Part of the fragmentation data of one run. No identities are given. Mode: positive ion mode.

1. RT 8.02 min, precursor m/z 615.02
strong (>30%): 611.87 334.99 340.96 301.00 614.94 114.98 341.00 471.94 610.86 115.03 308.92 322.07 457.93 613.00 106.00 146.01 463.56 190.00 236.97 260.48 538.87 612.95 105.00 486.87 104.04 182.95 186.96 212.79

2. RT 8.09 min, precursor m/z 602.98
strong (>30%): 602.99 603.04 521.05 156.99 521.97 543.00 601.02 402.49 541.96 293.92 329.64 600.06 109.03 255.01 268.97 334.99 600.98
medium (5-30%): 147.01 311.02 367.93 285.04 389.94 400.99 544.08 162.57 243.27 300.99 345.97

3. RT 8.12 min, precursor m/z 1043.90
strong (>30%): 408.03 221.02 250.01 236.00 430.00 265.99 658.83 363.07 340.07
medium (5-30%): 659.84 183.71 293.97 193.96 406.02 403.04 206.01 409.03 413.00 127.47 405.07 249.33 407.07 404.95 412.04 949.18 131.12 220.03 121.98

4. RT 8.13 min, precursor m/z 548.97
strong (>30%): 548.97 321.95 436.91 548.87 313.51 549.03 113.16 113.00 279.95 175.04 386.03 76.86 244.97 305.00 546.02 206.99 224.92 306.88 422.53 545.98 68.00 208.92 342.95 247.82 276.04 376.93 401.99
medium (5-30%): 189.01

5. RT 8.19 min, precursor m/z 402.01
strong (>30%): 402.02 402.06 244.95 340.94 147.88 280.72 349.03 265.43 398.98 401.98 398.90 167.97 358.93 361.01 304.99 143.98 260.97 229.94 247.07 359.95 360.96 154.91 237.89 385.06 399.93 141.07 160.98 187.02

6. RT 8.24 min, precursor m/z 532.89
strong (>30%): 514.89 532.89 504.91 515.89
medium (5-30%): 529.05 516.90 274.49 115.54 484.91 429.09 165.59 503.87 212.93 192.95 403.01 105.00 326.61 402.49 121.93 213.95 515.94 47.16 252.97 488.94 158.85 272.85 393.01 512.90

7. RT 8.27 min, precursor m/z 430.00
strong (>30%): 430.00 317.95
medium (5-30%): 318.95 427.05 284.92
weak (<5%): 313.00 403.00 302.97 362.93 427.01 137.00 148.94 191.03 301.29 138.04 240.03 341.02 86.84 111.95 178.88 342.94 298.83 340.95 280.99 318.71 48.27 183.95 290.96

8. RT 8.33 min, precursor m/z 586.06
strong (>30%): 586.06 420.97
medium (5-30%): 284.10 316.97 585.98 163.01 369.07 78.62 61.88 330.99 59.38 285.11 397.00 332.95 403.51 178.99 246.97 464.93 583.00 189.51 527.04 567.82 154.03 283.96 300.99 410.97 448.85 141.31

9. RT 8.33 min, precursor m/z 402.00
strong (>30%): 343.97 183.94 338.99 402.00 393.00 312.99 188.43 400.14 198.84 102.75 342.96 345.04 169.91 283.09 400.02 402.21 144.88 361.97 273.97 227.02 292.90 341.95 393.51 178.94 222.10 333.82 109.02 212.91

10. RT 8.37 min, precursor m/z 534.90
strong (>30%): 534.90
medium (5-30%): 532.88 506.92 534.99 106.30 444.02 347.06 422.92 515.89 64.10 532.47 120.94 201.99 250.06 434.91 315.50 402.02 417.94 474.96 505.94 420.95 443.46 63.01 183.95 330.92 452.90 195.21 211.91

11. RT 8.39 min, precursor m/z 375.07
strong (>30%): 156.99 375.06 173.99 184.92 284.96 242.45 373.06 372.95 190.76 122.95 137.04 249.02 236.95 248.83 285.08 374.96 241.76
medium (5-30%): 130.91 176.30 375.00 102.76 327.00 292.92 83.13 194.88 281.78 223.01 200.46

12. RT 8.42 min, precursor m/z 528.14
strong (>30%): 528.13 244.06 224.92 311.08 200.07 178.95 131.48 373.10 296.48 477.99
medium (5-30%): 136.03 196.95 206.93 228.09 281.48 117.99 330.05 428.94 183.95 184.95 185.96 283.06 377.06 453.19 115.20 215.99 462.01 200.05

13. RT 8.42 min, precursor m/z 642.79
strong (>30%): 642.79 624.79 627.80 638.84 452.93 640.17 142.99 209.99 208.93 381.43 223.02 242.92 319.93 640.96 431.99 151.01 192.61 285.01 109.03 178.66 201.07 247.97 264.02 174.95 225.98 354.04 582.80 639.84

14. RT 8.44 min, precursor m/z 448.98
strong (>30%): 260.98 381.04 448.94 113.07 107.01 361.03 214.95 261.46 180.84 446.05 111.43 315.05 122.96 372.49 180.86 336.93 251.97 448.95 136.92 190.76 314.72 391.16
medium (5-30%): 232.92 268.99 340.04 183.95 186.86 391.02

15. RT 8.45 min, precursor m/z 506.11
strong (>30%): 200.07 506.10 388.20 202.26 273.97 504.07 243.25 158.85 159.55 77.63 143.99 284.90 195.00 349.04 506.02
medium (5-30%): 178.98 200.94 202.07 229.08 306.65 316.78 503.98 434.98 135.66 188.98 179.96 201.07 436.93

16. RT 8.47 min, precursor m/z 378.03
strong (>30%): 341.00 253.99 360.00 342.01 226.10 147.02 378.04 296.95 96.03 245.06 226.89 244.98 265.46 375.05 51.67 100.05 130.92 206.31 274.97 178.95 240.96 245.49 267.11 323.02 285.13 343.09 152.94 317.00

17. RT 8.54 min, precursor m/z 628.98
strong (>30%): 628.98 626.09 516.92
medium (5-30%): 286.08 455.99 302.94 626.96 217.02 474.50 220.79 420.96 175.03 570.00 569.02 581.04 248.65 404.88 541.84 51.71 275.92 339.04 305.71 393.99 456.95 625.05 626.80 238.06 339.94

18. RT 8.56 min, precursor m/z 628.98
strong (>30%): 628.98 328.10 292.97 139.03 569.01 626.07 315.04 233.95 344.94 351.40 305.04 144.01 490.93 318.97 327.89 627.07 232.92 149.10 240.38 463.02 551.67 244.80 347.90 568.03 599.00 608.98 628.85 230.77

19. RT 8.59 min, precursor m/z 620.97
strong (>30%): 620.97 618.95 619.03 617.98 528.97
medium (5-30%): 545.88 388.18 618.01 245.99 618.15 238.92 301.93 354.42 199.01 619.28 194.46 559.98 133.98 149.98 460.93 131.01 187.89 437.01 222.98 278.70 312.95 391.02 203.02

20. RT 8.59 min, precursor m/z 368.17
strong (>30%): 368.17
medium (5-30%): 285.00 203.99 168.96 189.03 129.99 308.99 98.58 142.98 365.02 352.69 368.48 111.04 234.35 160.01 368.24 186.76 189.40 235.95 265.90 308.91 218.94 368.12
weak (<5%): 365.52 210.82 228.88 211.01 120.45

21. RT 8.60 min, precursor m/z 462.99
strong (>30%): 462.99 350.94
medium (5-30%): 406.96 351.94 153.94 463.05 456.46 460.95 110.99 426.28 156.95 259.03 244.98 307.00 140.98 402.94 400.96 182.93 249.98 305.01 129.99 122.96 220.80 373.08 202.96 240.03 347.02 374.58

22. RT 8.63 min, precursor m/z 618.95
strong (>30%): 618.95 476.14 474.14 616.08 544.88 492.14 616.97 475.14 264.09 312.93 364.94 433.18 422.97 583.22 123.16 617.03 69.85 84.11 175.33 432.93 260.98 109.02 226.80 334.97 460.32 248.97 495.93 526.94

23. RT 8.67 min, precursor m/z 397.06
strong (>30%): 397.05 196.99 104.04 142.99 159.01 225.03 109.03 190.99 154.84 279.01 124.46 182.03
medium (5-30%): 182.88 185.00 220.61 95.02 200.02 334.96 336.97 265.01 149.88 151.01 238.00 156.99 253.02 183.94 238.82 376.00

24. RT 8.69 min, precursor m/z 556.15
strong (>30%): 283.07 556.15 300.08
medium (5-30%): 553.98 312.08 284.10 272.08 445.94 311.08 553.94 552.98 422.94 208.00 447.95 214.95 352.02 222.90 292.26 371.92 163.52 256.08 226.10 235.96 109.40 112.56 301.09 337.00 153.02

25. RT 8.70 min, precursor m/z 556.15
strong (>30%): 556.15 300.08 283.07
medium (5-30%): 445.94 553.99 311.09 284.07 301.08 312.08 500.03 447.96 147.02 166.43 176.94 238.89 156.28 401.08 92.99 494.15 230.09 281.43 554.49 302.10 464.07 120.99 272.08 501.98 62.31

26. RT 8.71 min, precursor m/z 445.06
strong (>30%): 445.06
medium (5-30%): 311.08 443.08 156.94 253.47 140.96 58.59 135.98 181.92 164.93 222.01 252.48 110.00 233.04 269.84 342.95 443.02 244.92 399.73 131.94 190.93 307.98 150.94 445.00 251.64 261.99 324.52 338.06

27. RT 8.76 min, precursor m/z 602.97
strong (>30%): 600.13 601.01 602.96 477.01 600.07 601.04 260.94 411.52 603.04 444.03 203.04 408.99 255.05 297.94 521.07 273.98 314.90 391.94 476.01 479.07 494.15 503.99 538.88 240.95 344.09 514.04 260.98 573.00

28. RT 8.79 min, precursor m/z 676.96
strong (>30%): 676.96 311.04
medium (5-30%): 677.03 389.94 183.95 674.01 618.94 290.42 135.02 142.11 388.94 561.06 320.04 486.46 312.05 138.99 156.99 379.02 613.10 265.96 299.07 595.06 616.95 184.95 222.96 232.95 307.04 562.87

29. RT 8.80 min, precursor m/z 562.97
strong (>30%): 560.01 562.97 561.01 196.95 447.96 500.03 450.92 502.99
medium (5-30%): 390.94 178.95 253.97 304.96 221.00 238.92 501.03 504.00 505.00 499.01 197.95 449.97 253.41 387.98 493.05 122.96 560.13 423.52 139.02 204.96

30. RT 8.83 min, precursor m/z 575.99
strong (>30%): 575.98 573.06 338.24 573.01 574.01 572.98
medium (5-30%): 166.47 279.03 293.05 574.11 206.00 438.95 210.97 576.09 427.15 542.86 111.03 122.02 159.00 535.00 152.01 153.02 279.00 60.30 276.00 132.99 185.01 573.31

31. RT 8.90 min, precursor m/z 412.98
strong (>30%): 412.98 300.94 214.02 382.91 98.03 411.08 162.90 301.93 122.96 166.06 180.83 188.89 188.91 149.03 340.96 85.18 170.89 77.52 189.89 252.09 288.87 183.94 235.01 209.70 356.99 64.91 358.93 360.96

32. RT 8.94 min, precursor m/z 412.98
strong (>30%): 188.89 300.93 412.98 170.89 301.93
medium (5-30%): 411.06 393.09 189.89 169.98 231.78 204.94 277.44 97.00 261.94 139.06 374.05 169.05 209.02 329.02 157.00 213.30 301.01 59.17 61.38 171.88 186.62 374.62 134.16

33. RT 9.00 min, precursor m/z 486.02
strong (>30%): 486.02 373.97
medium (5-30%): 374.98 186.66 391.01 149.62 243.92 294.91 332.07 356.42 168.72 261.93 281.90 141.78 429.06 128.05 286.13 179.95 311.09 318.98 330.07 130.04 415.06 426.97 483.08 479.25 247.95 254.07

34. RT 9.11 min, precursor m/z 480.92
strong (>30%): 412.98 300.93 175.99 413.98 479.04 365.95 301.93 193.98
medium (5-30%): 166.99 152.95 477.99 202.00 221.96 480.94 194.98 322.58 248.95 123.03 188.89 157.99 350.92 300.68 97.99 480.99 253.89 364.95 430.98 203.95

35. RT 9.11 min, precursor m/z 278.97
strong (>30%): 148.92 204.84 120.95 160.90 204.97 178.88 98.04 140.97 222.83
medium (5-30%): 160.88 272.93 119.38 112.86 272.21 147.88 169.85 200.86 240.84 77.27 55.08 113.54 195.88 198.10 221.71
weak (<5%): 77.55 112.78 134.58 171.20

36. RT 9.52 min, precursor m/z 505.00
strong (>30%): 392.95 505.00 280.91 502.04
medium (5-30%): 271.06 212.98 277.95 107.01 152.94 502.60 73.98 503.06 390.00 505.06 422.94 500.98 276.96 307.05 485.06 306.97 388.88 375.22 394.97 502.98 109.03 163.00 332.86 393.00

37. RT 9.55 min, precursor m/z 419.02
strong (>30%): 148.92 296.96 302.92 206.05 391.00 166.89 220.90 261.01 286.91 418.96 402.99 418.98 361.06 418.99 54.17 277.07 417.08 318.90 417.00 159.38 201.69 223.46 124.91 156.91 116.30
medium (5-30%): 361.02 416.79 226.79

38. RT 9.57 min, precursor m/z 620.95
strong (>30%): 620.94 273.95 344.04 220.85 620.99 618.08 67.67 197.00 281.03 241.01 147.02 174.82 209.00 494.16 173.02 411.88 159.98 232.96 311.09 334.03 617.14 151.04 163.03 113.02 151.00 265.01 305.01 417.87

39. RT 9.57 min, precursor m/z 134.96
strong (>30%): 121.01 120.00
medium (5-30%): 96.91 91.99 128.03

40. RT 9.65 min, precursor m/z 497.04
strong (>30%): 180.94 495.04 158.87 109.00 226.81
medium (5-30%): 152.96 198.94 494.94 85.28 170.96 437.00 497.05 108.98 195.35 497.11 51.58 95.56 89.79 151.06 154.99 302.07 108.96 121.60 122.97 126.01 87.99 177.42 236.96

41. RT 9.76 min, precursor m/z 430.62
strong (>30%): 226.83 158.88
medium (5-30%): 429.05 429.11 219.06 388.13 394.07 194.98 146.96 340.43 185.02 277.02 159.03 414.07 183.26 183.98 363.01 428.94 54.90 390.89 54.74 388.99 428.04 227.83 232.01 107.91 205.03 191.98

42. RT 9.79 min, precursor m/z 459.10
strong (>30%): 459.17 457.15
medium (5-30%): 459.12 209.00 314.64 351.28 403.06 457.11 207.02 459.03 249.02 399.10 205.01 348.11 360.06 392.01 380.63 444.11 362.07 320.05 443.11 172.96 390.03 397.08 255.00 373.05 287.99 458.90

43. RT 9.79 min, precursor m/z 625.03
strong (>30%): 252.93 311.13 208.96 625.29
medium (5-30%): 206.95 180.95 207.95 216.81 234.93 162.99 622.12 253.94 340.17 160.02 235.93 341.14 190.96 304.13 341.98 180.99 297.02 339.15 79.74 381.10 113.04 105.01 109.05 581.18

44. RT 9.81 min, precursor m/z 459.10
strong (>30%): 459.16 457.06 187.00 222.99 399.60
medium (5-30%): 459.08 310.98 350.06 364.06 123.22 443.11 194.96 458.97 261.89 441.23 184.79 123.16 136.99 208.99 403.01 196.91 234.01 304.96 200.08 219.05 457.14 192.98 401.13

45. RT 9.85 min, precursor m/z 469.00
strong (>30%): 469.04 328.96
medium (5-30%): 467.00 467.08 172.01 236.97 149.04 426.98 188.90 139.02 466.93 267.85 406.90 115.98 168.95 173.01 359.06 154.94 281.92 152.29 164.06 207.16 278.19 379.01 273.98 451.06 468.97 184.10

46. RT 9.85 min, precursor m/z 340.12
strong (>30%): 340.14
medium (5-30%): 340.19 161.03 163.05 144.04 132.47 135.03 134.92 92.60 130.04 117.04 200.08 274.91 257.11 168.01 256.09 326.97 228.09 322.16 221.26 266.23 198.05 116.03 222.98 266.00
weak (<5%): 215.45 170.29

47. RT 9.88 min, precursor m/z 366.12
strong (>30%): 151.04 163.05 250.98 135.04 109.04 178.75 149.04 153.07 107.02 97.05 123.97 195.00 111.05 125.06 285.00 128.03 63.85 100.02 195.06 236.97 114.06 159.03 212.11 363.00 164.83 116.04 186.67 152.05

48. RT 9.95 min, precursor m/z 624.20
strong (>30%): 624.25 340.15 311.11 216.79
medium (5-30%): 590.22 608.23 622.06 510.02 48.65 133.08 191.02 549.14 123.04 121.00 213.04 331.04 220.78 227.04 251.10 267.71 339.12 620.02 624.03 159.02 499.17 84.44 187.04 237.02

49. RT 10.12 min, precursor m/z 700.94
strong (>30%): 700.98 226.81
medium (5-30%): 362.69 158.86 699.08 701.06 635.05 698.12 699.12 633.02 699.07 323.04 599.20 430.63 499.99 697.05 697.14 698.05 238.94 487.10 502.90 686.87 165.03 227.81 225.61 494.59 48.45 167.88

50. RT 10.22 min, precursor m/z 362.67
strong (>30%): 361.05 363.02 226.81 362.98 360.93 158.87 361.10
medium (5-30%): 291.05 363.06 289.99 104.92 90.92 292.99 362.94 322.79 360.03 304.91 305.01 179.00 148.04 190.94 282.37 206.96 122.97 361.00 115.31 350.84 234.95

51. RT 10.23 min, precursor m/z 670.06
strong (>30%): 252.91 308.94 212.94 668.22 631.13 464.96 486.73
medium (5-30%): 84.60 96.62 129.95 605.12 158.86 215.00 647.00 143.87 147.02 226.80 235.91 295.93 385.15 356.12 359.82 501.13 194.94 208.95 220.99 295.00 365.03

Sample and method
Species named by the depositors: Bryozoans and Tunicates
Mass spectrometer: maXis
Preparation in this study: Extracted with ethyl acetate and methanol; UPLC-MS/MS on a Bruker maXis qTOF.
Study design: Benthic interaction samples (mostly bryozoans and tunicates) were collected from ARMS plates in Moorea.
Sample: extract: ethyl acetate and methanol; setting: ARMS plates, Moorea, Pacific Ocean; method: UPLC-MS/MS qTOF maXis
Title: Moorea Interactions 2014 UPLC-MS/MS qTOF Maxis
